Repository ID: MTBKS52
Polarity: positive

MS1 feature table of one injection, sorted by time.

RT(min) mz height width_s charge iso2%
14.45 917.454 2.0e1 6 - -
14.45 604.555 1.5e1 2 - -
14.46 640.075 2.7e1 5 - -
14.46 1505.559 2.7e1 6 - -
14.47 1022.372 7.4e1 15 - -
14.47 502.191 6.9e1 16 - -
14.47 141.986 3.5e1 5 - -
14.47 787.447 1.7e1 4 - -
14.48 503.188 4.2e1 8 2 -
14.48 948.455 3.8e1 10 1 -
14.48 685.062 3.7e1 7 - -
14.48 527.205 2.8e1 10 - -
14.48 780.756 1.5e1 3 - -
14.49 352.309 6.5e1 4 - -
14.49 367.168 3.5e1 4 - -
14.49 433.209 3.5e1 9 - -
14.49 1123.275 1.8e1 3 - -
14.50 290.595 6.7e1 4 - -
14.50 270.586 5.1e1 3 - -
14.51 291.600 4.7e1 7 - -
14.51 511.698 3.1e1 6 - -
14.51 594.541 2.0e1 6 - -
14.52 564.521 1.8e1 3 - -
14.52 506.440 1.6e1 7 - -
14.53 786.474 2.6e1 6 - -
14.53 245.877 1.9e1 6 - -
14.54 758.439 6.0e1 8 - -
14.54 723.421 3.6e1 5 - -
14.54 140.996 3.6e1 8 - -
14.54 269.084 2.3e1 4 - -
14.54 737.353 1.8e1 7 - -
14.54 145.956 1.8e1 4 - -
14.54 641.285 1.7e1 4 - -
14.54 571.435 1.6e1 5 - -
14.54 561.371 3.1e1 4 - -
14.54 622.576 1.8e1 4 - -
14.54 142.990 1.5e1 4 - -
14.55 182.963 3.7e1 4 - -
14.55 338.322 2.1e1 4 - -
14.55 540.516 1.9e1 6 - -
14.55 493.188 1.7e1 5 - -
14.55 616.550 1.4e1 3 - -
14.56 966.460 6.7e1 5 - -
14.56 291.102 1.7e1 5 - -
14.57 1023.380 6.1e1 8 - -
14.57 989.436 4.6e1 7 - -
14.57 223.988 2.2e1 8 - -
14.57 100.021 1.7e1 5 - -
14.58 634.566 1.4e1 3 - -
14.59 538.162 3.0e1 6 - -
14.59 687.078 2.5e1 3 - -
14.59 496.456 1.7e1 10 - -
14.59 539.656 1.5e1 4 - -
14.59 1009.438 1.4e1 7 - -
14.60 543.162 4.6e1 8 - -
14.60 1024.388 2.9e1 6 - -
14.60 1022.366 2.3e1 5 - -
14.60 528.294 1.7e1 5 - -
14.60 608.575 1.5e1 8 - -
14.60 967.468 7.8e1 15 - -
14.60 512.702 2.7e1 6 - -
14.60 468.250 2.5e1 7 - -
14.60 503.198 2.4e1 4 - -
14.60 504.423 1.5e1 5 - -
14.61 578.162 2.5e1 4 - -
14.62 480.424 1.9e1 9 - -
14.62 592.539 1.9e1 5 - -
14.63 969.491 3.2e1 3 - -
14.63 452.376 2.2e1 4 - -
14.64 620.570 1.8e1 4 - -
14.64 636.595 1.6e1 2 - -
14.64 545.152 1.4e1 4 - -
14.65 537.163 3.1e1 2 - -
14.65 641.069 2.7e1 7 - -
14.65 578.153 2.1e1 5 - -
14.65 478.409 1.6e1 4 - -
14.66 668.305 6.2e1 3 - -
14.66 367.605 4.8e1 3 - -
14.66 140.999 3.4e1 7 - -
14.66 617.381 3.3e1 4 - -
14.66 589.208 3.0e1 2 - -
14.66 368.611 2.4e1 3 - -
14.66 100.014 1.9e1 8 - -
14.67 497.284 5.8e1 5 - -
14.67 143.962 4.6e1 19 - -
14.67 780.207 2.9e1 3 - -
14.67 601.372 2.7e1 3 - -
14.67 417.224 2.1e1 5 - -
14.68 508.244 5.8e1 8 - -
14.68 705.337 2.9e1 3 - -
14.68 599.365 2.7e1 6 - -
14.68 633.377 1.6e1 4 - -
14.68 548.360 1.6e1 4 - -
14.68 165.987 1.5e1 3 - -
14.68 110.023 1.5e1 15 - -
14.69 354.322 4.4e1 2 - -
14.69 510.461 2.3e1 6 - -
14.69 1024.407 1.9e1 4 - -
14.69 646.574 1.8e1 9 - -
14.69 498.278 1.7e1 4 - -
14.70 727.437 5.7e1 5 - -
14.71 616.372 2.4e1 4 - -
14.71 513.198 2.0e1 4 - -
14.71 648.576 1.7e1 8 - -
14.72 580.171 2.3e1 10 - -
14.72 646.574 1.8e1 9 - -
14.72 544.158 1.6e1 3 - -
14.73 182.956 3.0e1 6 - -
14.73 1025.382 3.0e1 6 - -
14.73 468.435 1.9e1 9 - -
14.73 607.141 1.7e1 4 - -
14.74 291.606 3.5e1 4 - -
14.74 494.449 2.2e1 3 - -
14.74 504.430 1.8e1 8 - -
14.74 562.484 1.8e1 4 - -
14.74 492.429 1.7e1 6 - -
14.75 542.166 4.9e1 8 - -
14.75 674.380 2.3e1 9 - -
14.76 743.372 5.6e1 5 1 -
14.76 969.481 4.1e1 6 - -
14.76 300.967 1.9e1 9 - -
14.76 682.099 1.6e1 4 - -
14.76 508.234 7.1e1 5 - -
14.76 743.381 6.1e1 3 1 -
14.76 497.281 3.0e1 4 - -
14.76 508.458 3.0e1 3 - -
14.76 291.600 2.9e1 3 - -
14.76 536.487 2.1e1 4 - -
14.77 733.389 3.5e1 5 - -
14.77 417.220 2.3e1 4 - -
14.77 660.590 2.2e1 3 - -
14.77 538.490 1.9e1 8 - -
14.77 100.013 1.8e1 5 - -
14.77 811.335 1.7e1 4 - -
14.77 466.424 1.6e1 4 - -
14.77 642.543 1.4e1 4 - -
14.78 115.968 2.4e1 9 - -
14.78 552.520 2.2e1 4 - -
14.78 540.519 2.1e1 4 - -
14.78 532.443 1.9e1 4 - -
14.79 543.166 7.6e1 13 - -
14.79 582.185 3.1e1 7 - -
14.79 522.468 2.8e1 6 - -
14.79 145.960 2.6e1 5 - -
14.79 641.077 2.3e1 4 - -
14.79 292.605 1.5e1 4 - -
14.80 186.980 3.5e1 26 - -
14.80 967.482 3.1e1 4 - -
14.80 606.553 2.8e1 9 - -
14.80 494.432 2.8e1 4 - -
14.80 554.519 2.5e1 8 - -
14.80 546.469 2.0e1 4 - -
14.80 538.156 1.9e1 8 - -
14.81 529.219 2.8e1 5 - -
14.81 636.591 2.5e1 9 - -
14.81 648.586 2.1e1 3 - -
14.81 715.155 1.9e1 7 - -
14.81 713.145 1.8e1 5 - -
14.82 542.167 5.2e1 10 - -
14.82 600.370 2.4e1 4 - -
14.82 873.433 6.0e1 5 - -
14.82 520.450 3.3e1 10 - -
14.82 767.395 3.0e1 11 - -
14.82 580.160 2.0e1 5 - -
14.82 644.553 1.7e1 2 - -
14.82 484.461 1.6e1 4 - -
14.82 478.406 1.4e1 8 - -
14.83 449.241 8.4e1 14 - -
14.83 352.168 5.5e1 4 - -
14.83 542.176 5.5e1 9 - -
14.83 304.960 3.9e1 14 - -
14.83 145.955 2.7e1 9 - -
14.83 496.450 2.4e1 7 - -
14.83 513.206 2.1e1 4 - -
14.83 545.168 1.8e1 3 - -
14.84 969.483 4.7e1 13 - -
14.84 304.965 4.0e1 8 - -
14.84 506.436 3.0e1 25 - -
14.84 608.579 2.3e1 5 - -
14.84 255.225 2.0e1 2 - -
14.85 524.480 2.5e1 9 - -
14.85 622.587 2.2e1 4 - -
14.85 450.238 2.2e1 3 - -
14.85 113.969 1.5e1 5 - -
14.86 552.512 2.6e1 5 - -
14.86 245.876 2.5e1 6 - -
14.86 609.136 2.0e1 4 - -
14.86 684.086 1.9e1 5 - -
14.86 185.989 1.4e1 5 - -
14.87 600.368 4.1e1 7 - -
14.87 543.172 7.4e1 13 - -
14.87 526.508 2.3e1 6 - -
14.87 558.471 1.5e1 3 - -
14.88 509.240 2.6e1 10 - -
14.88 610.570 2.1e1 8 - -
14.88 1013.460 1.4e1 5 - -
14.89 601.372 2.4e1 5 - -
14.89 165.989 2.0e1 6 - -
14.89 643.089 1.9e1 4 - -
14.90 580.536 2.5e1 8 - -
14.90 615.373 1.9e1 6 - -
14.90 521.458 1.7e1 7 - -
14.90 457.219 1.7e1 4 - -
14.91 641.101 2.5e1 4 - -
14.91 617.370 2.4e1 8 - -
14.91 560.470 1.9e1 7 - -
14.91 241.879 1.9e1 3 - -
14.91 530.439 1.8e1 5 - -
14.92 485.263 8.5e1 4 - -
14.92 271.095 1.6e1 5 - -
14.93 186.981 5.2e1 7 - -
14.93 239.233 2.7e1 5 - -
14.93 632.566 2.5e1 7 - -
14.93 243.882 6.9e1 7 - -
14.93 606.559 2.9e1 4 - -
14.93 622.579 2.7e1 4 - -
14.93 540.167 2.3e1 7 - -
14.93 291.606 2.1e1 5 - -
14.93 100.963 1.8e1 5 - -
14.93 577.502 1.5e1 4 - -
14.94 467.244 8.2e1 7 - -
14.94 560.483 2.5e1 5 - -
14.94 596.558 2.3e1 4 - -
14.94 466.246 2.1e1 8 - -
14.94 117.965 2.0e1 3 - -
14.94 992.462 2.0e1 7 - -
14.94 709.075 1.4e1 3 - -
14.95 113.019 5.5e1 13 - -
14.95 142.991 3.5e1 7 - -
14.95 456.417 1.5e1 4 - -
14.96 302.963 7.5e1 8 - -
14.96 539.170 5.9e1 9 - -
14.96 245.873 3.9e1 6 - -
14.96 534.465 3.3e1 6 - -
14.96 620.557 2.8e1 8 - -
14.96 662.597 2.6e1 7 - -
14.96 623.589 1.9e1 4 - -
14.97 336.312 8.1e1 8 - -
14.97 539.159 5.3e1 3 - -
14.97 101.074 4.3e1 6 - -
14.97 562.490 2.8e1 9 - -
14.97 537.477 2.0e1 3 - -
14.97 286.893 2.0e1 6 - -
14.98 542.178 4.5e1 8 - -
14.98 586.494 2.7e1 9 - -
14.98 641.086 2.6e1 5 - -
14.98 646.566 2.3e1 4 - -
14.98 511.467 1.6e1 4 - -
14.98 282.270 6.3e1 7 - -
14.98 543.162 6.2e1 11 - -
14.98 566.514 3.9e1 4 - -
14.98 991.463 3.4e1 6 - -
14.98 590.533 3.2e1 4 - -
14.98 554.529 3.2e1 6 - -
14.98 639.343 2.3e1 3 - -
14.98 927.147 1.9e1 9 - -
14.98 577.525 1.5e1 4 - -
14.98 779.467 1.4e1 4 - -
14.99 467.252 7.6e1 8 - -
14.99 335.151 6.6e1 4 - -
14.99 529.216 4.8e1 3 - -
14.99 245.218 4.3e1 3 - -
14.99 522.460 3.4e1 4 - -
14.99 552.507 3.1e1 4 - -
14.99 518.433 2.3e1 4 - -
14.99 730.623 1.9e1 5 - -
14.99 457.216 1.4e1 5 - -
15.00 509.450 2.4e1 6 - -
15.00 506.214 1.9e1 4 - -
15.00 664.611 1.8e1 4 - -
15.00 595.562 1.6e1 5 - -
15.00 244.875 1.5e1 6 - -
15.01 141.986 8.5e1 12 - -
15.01 604.524 2.8e1 6 - -
15.01 642.432 2.8e1 7 - -
15.02 576.500 3.4e1 6 - -
15.02 682.102 2.3e1 3 - -
15.02 113.969 2.1e1 5 - -
15.03 182.963 5.9e1 15 - -
15.03 284.900 4.2e1 10 - -
15.03 539.164 3.9e1 12 - -
15.03 578.524 3.5e1 9 - -
15.03 648.599 2.6e1 4 - -
15.03 676.619 2.5e1 11 - -
15.03 713.423 2.2e1 4 1 -
15.03 581.554 1.6e1 7 - -
15.03 510.475 3.7e1 5 - -
15.03 138.980 2.6e1 8 - -
15.03 970.512 2.5e1 10 - -
15.03 482.445 2.5e1 6 - -
15.03 313.895 2.1e1 5 - -
15.03 621.557 1.8e1 4 - -
15.03 633.568 1.4e1 7 - -
15.04 624.594 2.6e1 3 - -
15.04 605.545 2.0e1 4 - -
15.04 291.603 1.9e1 5 - -
15.04 597.570 1.5e1 4 - -
15.04 495.436 1.4e1 3 - -
15.05 186.976 5.6e1 2 - -
15.05 976.478 3.6e1 4 - -
15.05 449.236 3.3e1 4 - -
15.05 634.573 3.1e1 10 - -
15.05 504.419 1.4e1 6 - -
15.05 417.213 1.4e1 3 - -
15.06 241.884 2.1e1 7 - -
15.07 552.510 3.9e1 5 1 -
15.07 540.506 3.4e1 13 - -
15.07 447.215 2.7e1 4 - -
15.07 100.963 2.6e1 9 - -
15.07 629.538 1.8e1 6 - -
15.07 496.214 1.7e1 7 - -
15.07 687.073 1.5e1 7 - -
15.08 580.169 2.8e1 4 - -
15.08 631.561 1.9e1 4 - -
15.08 686.599 1.7e1 5 - -
15.09 223.983 4.8e1 6 - -
15.09 524.470 3.4e1 3 - -
15.09 618.557 3.3e1 4 - -
15.09 602.514 2.7e1 4 - -
15.09 357.278 2.7e1 4 - -
15.09 547.455 1.4e1 3 - -
15.09 186.979 6.2e1 13 - -
15.09 309.285 4.3e1 3 - -
15.09 494.436 2.7e1 5 - -
15.09 537.479 2.6e1 4 - -
15.09 646.578 2.6e1 7 - -
15.09 512.488 2.3e1 5 - -
15.09 642.548 1.7e1 6 - -
15.10 566.532 4.8e1 5 - -
15.10 524.485 4.6e1 9 - -
15.10 101.513 3.9e1 44 - -
15.10 594.548 3.7e1 4 - -
15.10 529.216 3.2e1 7 - -
15.10 970.512 2.5e1 10 - -
15.10 117.966 2.2e1 3 - -
15.10 607.552 2.0e1 6 - -
15.10 188.977 1.4e1 3 - -
15.10 715.118 1.4e1 4 - -
15.11 975.471 7.0e1 9 - -
15.11 284.904 3.5e1 4 - -
15.11 546.463 3.4e1 18 - -
15.11 559.350 3.0e1 5 - -
15.11 498.483 2.4e1 8 - -
15.11 513.485 1.4e1 5 - -
15.12 145.958 6.1e1 26 - -
15.12 536.478 4.9e1 4 - -
15.12 976.495 4.0e1 5 1 -
15.12 611.420 2.4e1 3 - -
15.12 190.000 2.1e1 4 - -
15.13 582.548 3.3e1 6 - -
15.13 765.446 2.8e1 6 - -
15.13 563.491 2.3e1 4 - -
15.13 658.566 2.1e1 9 - -
15.14 538.494 4.8e1 10 - -
15.14 465.227 2.9e1 6 - -
15.14 593.552 2.4e1 9 - -
15.14 156.992 2.0e1 6 - -
15.14 927.167 1.8e1 4 - -
15.14 154.965 1.6e1 4 - -
15.15 223.981 4.3e1 4 - -
15.15 467.249 3.5e1 8 - -
15.15 485.264 3.3e1 7 - -
15.15 138.985 3.3e1 3 - -
15.15 497.454 1.8e1 8 - -
15.16 632.560 3.9e1 6 - -
15.16 525.494 2.4e1 9 - -
15.17 534.468 4.4e1 14 - -
15.17 576.508 4.1e1 9 - -
15.17 602.527 2.6e1 5 - -
15.17 337.260 2.0e1 9 - -
15.17 521.443 1.6e1 5 - -
15.18 608.558 4.5e1 4 - -
15.18 494.417 3.6e1 4 - -
15.18 496.456 3.4e1 5 - -
15.18 114.020 3.0e1 10 - -
15.18 113.521 1.6e1 10 - -
15.18 136.024 1.5e1 4 - -
15.19 115.969 5.9e1 31 - -
15.19 165.990 4.8e1 11 - -
15.19 580.534 4.5e1 9 - -
15.19 976.470 3.1e1 4 - -
15.19 138.982 3.1e1 10 - -
15.19 100.965 2.6e1 3 - -
15.19 553.521 2.2e1 4 - -
15.20 515.322 5.8e1 11 - -
15.20 142.992 4.2e1 38 - -
15.20 634.573 4.2e1 3 - -
15.20 596.565 3.1e1 8 - -
15.20 510.364 2.9e1 4 - -
15.20 492.425 2.1e1 8 - -
15.20 520.454 3.6e1 7 - -
15.20 508.448 3.5e1 4 - -
15.20 636.590 3.3e1 5 - -
15.20 676.614 2.7e1 4 - -
15.20 117.964 2.4e1 10 - -
15.20 635.569 1.9e1 9 - -
15.20 649.604 1.9e1 5 - -
15.21 522.465 5.5e1 16 - -
15.21 562.492 4.7e1 9 - -
15.21 165.993 4.5e1 5 - -
